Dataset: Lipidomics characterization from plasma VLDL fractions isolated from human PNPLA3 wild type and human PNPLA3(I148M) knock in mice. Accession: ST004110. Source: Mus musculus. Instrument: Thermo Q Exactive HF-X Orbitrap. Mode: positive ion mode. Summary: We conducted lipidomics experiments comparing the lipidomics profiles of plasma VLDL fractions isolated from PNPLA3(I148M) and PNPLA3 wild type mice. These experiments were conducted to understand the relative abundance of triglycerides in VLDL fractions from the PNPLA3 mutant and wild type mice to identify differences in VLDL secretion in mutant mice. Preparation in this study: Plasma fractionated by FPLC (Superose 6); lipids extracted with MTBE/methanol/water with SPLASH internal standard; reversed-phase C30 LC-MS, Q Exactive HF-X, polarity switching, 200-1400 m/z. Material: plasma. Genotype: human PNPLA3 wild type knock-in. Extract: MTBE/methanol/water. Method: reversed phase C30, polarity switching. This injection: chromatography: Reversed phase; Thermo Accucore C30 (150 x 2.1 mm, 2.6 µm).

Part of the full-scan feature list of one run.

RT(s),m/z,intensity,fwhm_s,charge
1231,257.1240,6.4e5,5,-
1231,217.6899,5.7e5,7,-
1231,277.1278,5.6e5,17,-
1231,217.9404,5.5e5,4,-
1231,937.7985,5.5e5,17,-
1231,354.3364,5.3e5,37,-
1231,217.9349,5.1e5,7,-
1231,686.6570,4.7e5,12,-
1231,223.1172,4.5e5,17,-
1231,681.5965,3.9e5,23,-
1231,212.1584,3.6e5,9,-
1231,390.2974,3.6e5,17,-
1231,578.5716,3.0e5,7,-
1232,230.4451,1.1e6,6,-
1232,976.7989,7.7e5,4,-
1232,253.2020,5.6e5,41,-
1232,904.7439,5.4e5,4,-
1232,261.1316,5.3e5,29,-
1232,791.6892,4.8e5,27,-
1232,350.2980,4.7e5,52,-
1232,300.2016,3.6e5,299,-
1233,240.1146,6.6e5,155,-
1233,679.6348,5.5e5,26,-
1233,853.7280,5.3e5,6,-
1233,829.8490,5.3e5,51,1
1233,223.1916,5.1e5,38,-
1233,317.1565,4.8e5,20,-
1233,267.2176,4.8e5,25,-
1233,603.6181,4.4e5,63,-
1233,687.6721,4.3e5,10,-
1234,729.6586,7.2e5,133,-
1234,986.8896,6.6e5,15,-
1234,230.1239,4.5e5,10,-
1234,685.4353,4.0e5,8,-
1234,765.7196,3.9e5,9,-
1234,248.0449,3.8e5,5,-
1234,631.6493,3.5e5,7,-
1235,593.5892,7.9e5,41,-
1235,306.2717,6.4e5,34,-
1235,413.2660,4.9e5,12,-
1235,214.1297,4.8e5,7,-
1235,955.8085,3.5e5,6,-
1236,863.7111,9.7e5,7,1
1236,251.1498,6.2e5,62,-
1236,851.6811,5.3e5,4,-
1236,207.1601,4.4e5,18,-
1236,297.1217,4.3e5,125,-
1236,680.5781,4.0e5,6,-
1236,271.2265,3.7e5,20,-
1236,353.1543,3.6e5,7,-
1237,889.7263,5.9e5,7,-
1238,1721.4665,5.4e5,3,1
1238,709.6134,4.5e5,15,-
1239,255.1061,6.8e5,94,-
1239,213.1096,4.3e5,9,-
1239,224.1756,4.0e5,8,-
1240,943.7171,7.6e5,9,-
1240,277.1406,4.2e5,6,-
1240,876.7601,4.0e5,9,-
1240,283.1754,4.0e5,10,-
1240,319.1723,3.9e5,12,-
1240,299.1097,3.8e5,10,-
1241,230.6982,6.3e5,10,-
1241,498.4000,6.1e5,46,-
1241,610.5951,5.8e5,34,-
1241,230.9423,5.1e5,9,-
1241,725.6878,5.1e5,14,-
1241,477.4780,4.7e5,10,-
1241,730.7628,4.2e5,11,-
1241,244.1654,4.2e5,12,-
1242,918.7038,9.6e5,5,-
1242,1020.8423,7.8e5,7,-
1242,954.7599,6.2e5,7,-
1242,1415.0536,5.8e5,4,1
1242,733.7221,5.2e5,43,-
1242,979.8145,5.0e5,3,-
1242,639.5828,4.7e5,12,-
1243,224.1943,1.1e6,6,-
1243,917.7007,9.4e5,7,-
1243,224.4382,9.4e5,6,-
1243,230.6912,8.3e5,9,-
1243,224.4449,7.1e5,6,-
1243,752.7491,6.5e5,6,-
1243,708.7235,6.1e5,5,-
1243,588.5910,6.0e5,37,-
1243,963.8145,5.5e5,4,-
1243,363.3102,4.7e5,13,-
1243,667.6620,4.5e5,61,-
1243,494.4762,3.8e5,9,-
1243,455.3769,3.6e5,41,-
1244,224.8489,8.2e5,12,-
1244,623.5035,7.4e5,9,-
1244,785.6882,7.0e5,19,-
1244,759.7526,6.2e5,35,-
1244,421.3512,5.1e5,13,-
1244,686.6574,5.1e5,8,-
1244,364.3420,5.0e5,16,-
1244,279.1061,4.8e5,10,-
1244,616.6223,4.4e5,24,-
1244,399.3082,4.2e5,13,-
1244,201.1594,3.6e5,9,-
1244,223.1173,3.4e5,8,-
1244,522.5074,3.4e5,7,-
1244,341.2661,2.7e5,11,-
1244,768.7073,1.1e6,8,1
1244,880.7412,6.8e5,7,-
1244,691.6987,6.7e5,18,-
1244,905.7579,5.5e5,7,-
1244,645.6327,4.7e5,30,-
1244,255.0746,4.3e5,4,-
1244,260.1351,3.8e5,11,-
1244,231.1350,3.4e5,8,-
1245,996.8021,1.1e6,4,1
1245,267.1813,7.3e5,11,-
1245,303.1797,6.1e5,72,-
1245,748.5247,5.9e5,39,-
1245,374.3028,5.8e5,30,-
1245,232.1118,4.5e5,15,-
1245,336.3256,4.3e5,13,-
1245,593.5663,4.2e5,13,-
1245,369.3504,3.9e5,6,-
1245,227.2116,3.4e5,19,-
1246,547.4719,1.1e6,8,-
1246,395.3507,1.1e6,13,-
1246,960.8016,7.5e5,4,-
1246,801.8168,7.5e5,34,-
1246,649.6301,6.9e5,33,-
1246,254.0939,6.4e5,106,-
1246,333.1880,5.3e5,14,-
1246,229.1991,4.2e5,52,-
1247,211.9347,9.4e5,5,-
1247,671.6806,5.4e5,4,-
1247,965.7455,4.7e5,6,-
1247,409.2545,4.7e5,32,-
1247,297.1213,4.6e5,4,-
1248,889.7981,1.1e6,3,-
1248,676.6617,9.4e5,6,-
1248,211.9406,7.8e5,6,-
1248,213.1960,7.6e5,70,-
1248,237.0958,6.0e5,133,-
1249,757.7911,7.6e5,41,-
1249,638.6267,7.0e5,44,-
1249,968.8810,6.1e5,12,-
1249,723.5127,5.3e5,15,-
1249,903.7860,5.0e5,3,-
1249,254.1241,4.2e5,5,-
1250,633.6085,1.1e6,5,-
1250,226.1800,9.6e5,28,-
1250,408.3682,8.7e5,35,-
1250,423.3450,8.7e5,45,-
1250,237.1707,7.7e5,27,-
1250,679.6341,7.7e5,10,-
1250,221.1395,6.4e5,56,-
1250,255.1564,5.9e5,154,-
1250,717.6139,5.9e5,54,-
1250,523.4723,5.7e5,11,-
1251,620.6183,1.1e6,11,-
1251,290.2685,9.1e5,15,-
1251,231.0932,7.1e5,16,-
1251,629.6344,6.4e5,30,-
1251,350.2977,5.4e5,16,-
1251,265.0905,4.5e5,30,-
1251,253.1270,8.1e5,83,-
1251,251.1859,7.4e5,53,-
1251,205.1447,6.0e5,26,-
1251,353.1542,5.3e5,26,-
1252,1029.8803,1.1e6,12,1
1252,560.5596,9.1e5,46,-
1252,564.5357,8.5e5,16,-
1252,393.3201,7.9e5,25,-
1252,999.8211,7.8e5,13,-
1252,991.7686,7.4e5,5,-
1252,362.1509,7.1e5,34,-
1252,483.4085,6.9e5,18,-
1252,282.2789,6.9e5,85,-
1252,785.8214,6.2e5,47,-
1252,732.7240,5.9e5,16,-
1252,540.4469,5.2e5,20,-
1253,717.6687,8.4e5,28,-
1253,268.0141,7.8e5,123,-
1254,391.2835,1.0e6,16,-
1254,729.6567,9.9e5,21,-
1254,301.4883,5.2e5,16,-
1255,254.0939,7.1e5,10,-
1255,277.1277,6.4e5,6,-
1255,241.1657,6.2e5,79,-
1255,253.1407,5.8e5,17,-
1255,243.1089,5.4e5,8,-
1256,257.1242,6.7e5,20,-
1256,237.1957,6.0e5,5,-
1256,288.2532,5.0e5,16,-
1257,603.5315,9.5e5,12,-
1257,759.6730,6.4e5,14,-
1257,437.3607,6.1e5,13,-
1257,299.1825,5.3e5,14,-
1257,758.7946,4.9e5,14,-
1257,934.7648,7.1e5,4,-
1257,631.6139,6.3e5,10,-
1257,1871.4991,5.9e5,3,1
1257,605.6006,5.7e5,12,-
1257,331.1723,5.5e5,15,-
1257,719.7312,4.9e5,12,-
1257,231.1450,4.9e5,14,-
1257,787.7827,4.8e5,10,-
1257,908.9732,4.5e5,12,-
1258,230.9493,1.1e6,5,-
1258,771.6688,8.0e5,10,1
1258,688.6387,7.5e5,12,-
1258,978.8160,7.2e5,4,-
1258,679.5747,6.7e5,18,-
1258,964.8284,6.5e5,4,-
1258,667.6622,6.1e5,15,-
1258,354.3365,5.5e5,7,-
1258,229.1545,5.5e5,17,-
1258,421.3516,5.4e5,13,-
1258,600.4677,5.0e5,6,-
1258,275.1228,4.9e5,16,-
1258,809.6719,4.5e5,3,-
1258,233.0790,3.7e5,5,-
1259,623.5032,6.6e5,4,-
1259,251.1498,6.4e5,17,-
1259,319.1723,5.3e5,16,-
1259,350.2663,5.2e5,13,-
1259,415.2110,4.1e5,15,-
1260,237.0959,5.8e5,20,-
1260,232.1120,5.0e5,15,-
1260,691.6997,4.9e5,10,-
1260,1072.9427,4.6e5,9,-
1260,300.2017,4.4e5,15,-
1260,224.1757,3.7e5,11,-
1260,937.0059,3.7e5,6,-
1261,957.8246,1.1e6,6,1
1261,211.1187,9.1e5,100,-
1261,533.5404,9.0e5,19,-
1261,551.5031,8.9e5,4,-
1261,268.1096,7.4e5,76,-
1261,917.7932,6.5e5,6,-
1261,592.5665,6.4e5,20,-
1261,593.5687,6.3e5,14,-
1261,498.4001,6.3e5,17,-
1261,221.1395,5.3e5,12,-
1261,659.6458,5.2e5,17,-
1261,224.1878,5.1e5,3,-
1261,517.2565,4.8e5,10,-
1261,709.6127,4.4e5,10,-
1261,980.7751,4.3e5,4,-
1261,979.7716,3.8e5,3,-
1261,685.4357,3.7e5,10,-
1261,261.1317,3.0e5,7,-
1262,1045.8549,4.8e5,3,-
1262,770.6900,4.7e5,10,-
1262,965.0358,3.7e5,7,-
1262,537.5066,3.6e5,8,-
1262,955.9527,3.4e5,3,-
1263,408.3082,1.1e6,17,-
1263,205.1294,9.7e5,92,-
1263,850.6737,9.4e5,6,-
1263,255.1062,7.4e5,16,-
1263,251.1113,7.1e5,15,-
1263,215.1254,5.4e5,14,-
1263,269.1718,3.0e5,6,-
1263,227.2117,2.9e5,9,-
1264,250.1776,8.4e5,16,-
1264,535.5023,6.7e5,16,-
1264,561.4878,3.9e5,8,-
1264,266.1724,2.9e5,8,-
1264,474.3902,9.0e5,66,-
1264,839.7103,8.5e5,5,1
1264,955.7686,8.4e5,15,1
1264,905.7937,6.2e5,7,-
1264,337.1045,5.8e5,13,-
1264,310.2349,5.6e5,15,-
1264,374.3028,5.4e5,15,-
1264,204.1173,4.0e5,7,-
1264,694.6893,3.5e5,14,-
1265,369.3511,7.8e5,6,-
1265,355.2818,6.9e5,16,-
1265,616.6225,4.7e5,10,-
1265,1945.5235,4.5e5,5,-
1265,363.3104,4.1e5,10,-
1265,227.1001,4.0e5,4,-
1265,989.8639,2.8e5,4,-
1266,285.1306,7.6e5,16,-
1266,746.6587,6.4e5,13,-
1266,565.5375,5.9e5,14,-
1266,785.6871,5.2e5,17,-
1266,270.2426,4.2e5,6,-
1266,946.7355,3.8e5,4,-
1266,723.5129,3.8e5,13,-
1267,231.1953,7.2e5,7,-
1267,663.6681,5.5e5,68,-
1267,406.3289,4.8e5,7,-
1267,455.3772,4.0e5,13,-
1268,1021.8518,1.1e6,9,1
1268,625.5191,1.1e6,4,-
1268,1007.8619,9.9e5,28,-
1268,919.7167,9.6e5,5,-
1268,224.6983,8.9e5,4,-
1268,224.9422,8.6e5,5,-
1268,304.2491,7.2e5,58,-
1268,224.9490,6.2e5,3,-
1268,621.5982,5.9e5,9,-
1268,954.8176,5.7e5,5,-
1268,546.2852,4.9e5,12,-
1268,765.7198,4.7e5,9,-
1268,657.6659,4.7e5,13,-
1268,226.1912,4.6e5,14,-
1268,339.0513,3.5e5,6,-
1268,789.7839,3.5e5,5,-
1269,802.8208,7.1e5,17,-
1269,267.1812,6.1e5,17,-
1269,276.1065,5.2e5,15,-
1270,676.6604,9.0e5,17,-
1270,705.6906,7.5e5,25,-
1270,599.5028,5.6e5,6,-
1270,265.0903,5.0e5,11,-
1271,505.5092,8.7e5,18,-
1271,549.5359,6.2e5,7,-
1271,279.0931,5.6e5,17,-
1271,704.6915,1.0e6,13,-
1272,774.7889,1.0e6,32,-
1272,493.4729,7.5e5,39,-
1272,645.6322,6.5e5,10,-
1273,746.7584,1.1e6,48,-
1273,281.1969,1.0e6,6,-
1273,209.1396,8.2e5,162,-
1274,588.5908,7.5e5,8,-
1276,468.3894,1.2e6,29,-
1276,301.4896,7.8e5,11,-
1277,968.8859,1.1e6,8,-
1277,702.6509,1.1e6,124,-
1277,303.1797,1.1e6,15,-
1277,649.6296,8.5e5,43,-
1277,367.3246,1.1e6,52,-
1277,293.2332,9.9e5,139,-
1277,634.6331,7.0e5,17,-
1278,574.5753,1.1e6,16,-
1279,212.4386,1.0e6,5,-
1279,669.6274,8.8e5,15,-
1279,331.1120,6.4e5,4,-
1280,244.1906,7.3e5,19,-
1280,226.1912,5.9e5,17,-
1281,620.6179,1.1e6,37,1
1281,234.0970,1.0e6,23,-
1281,700.6063,1.0e6,126,-
1281,212.4445,8.6e5,5,-
1281,239.1273,6.3e5,17,-
1281,201.1595,4.4e5,18,-
1282,380.3367,1.2e6,18,-
1282,962.8173,8.4e5,4,-
1282,745.6988,7.6e5,52,-
1282,705.6917,7.4e5,19,-
1282,533.5409,7.2e5,118,-
1282,1007.8640,6.3e5,16,-
1282,496.4208,5.7e5,20,-
1282,246.1011,5.1e5,17,-
1283,873.7753,7.8e5,10,-
1283,277.1279,5.6e5,17,-
1283,537.5064,5.5e5,17,-
1283,592.5676,5.1e5,16,-
1283,664.6432,4.6e5,6,-
1283,658.5108,4.1e5,17,-
1283,685.6591,3.8e5,4,-
1283,599.5044,1.0e6,5,-
1283,748.5251,4.6e5,15,-
1283,239.0800,3.6e5,9,-
1284,671.6817,4.3e5,15,-
1284,631.6495,3.8e5,15,-
1284,969.8891,2.8e5,4,-
1285,333.1881,4.6e5,15,-
1285,680.6737,4.2e5,9,-
1286,857.8798,5.5e5,16,-
1286,215.1254,4.7e5,16,-
1286,616.6230,4.4e5,15,-
1286,327.0078,3.3e5,6,-
1286,214.1298,2.9e5,6,-
1287,933.8240,1.1e6,8,1
1287,285.1307,8.7e5,19,-
1287,369.3515,7.9e5,6,-
1287,261.1096,7.6e5,17,-
1287,255.1061,7.5e5,20,-
1287,957.7861,7.0e5,10,-
1287,563.5047,6.8e5,6,-
1287,965.0367,4.9e5,14,1
1287,913.9411,3.9e5,14,-
1287,678.6655,3.6e5,10,-
1287,289.1620,3.1e5,8,-
1288,955.7737,9.4e5,6,1
1288,722.5894,6.2e5,16,-
1288,1071.9395,4.8e5,15,-
1288,337.1044,4.7e5,16,-
1288,299.1098,4.2e5,15,-
1288,223.1917,3.5e5,8,-
1288,443.1830,3.5e5,10,-
1288,203.1390,2.6e5,6,-
1289,841.7266,9.6e5,6,1
1289,1021.8564,6.9e5,6,1
1289,409.2546,4.3e5,13,-
1289,908.8130,4.0e5,4,-
1289,937.0050,4.0e5,14,-
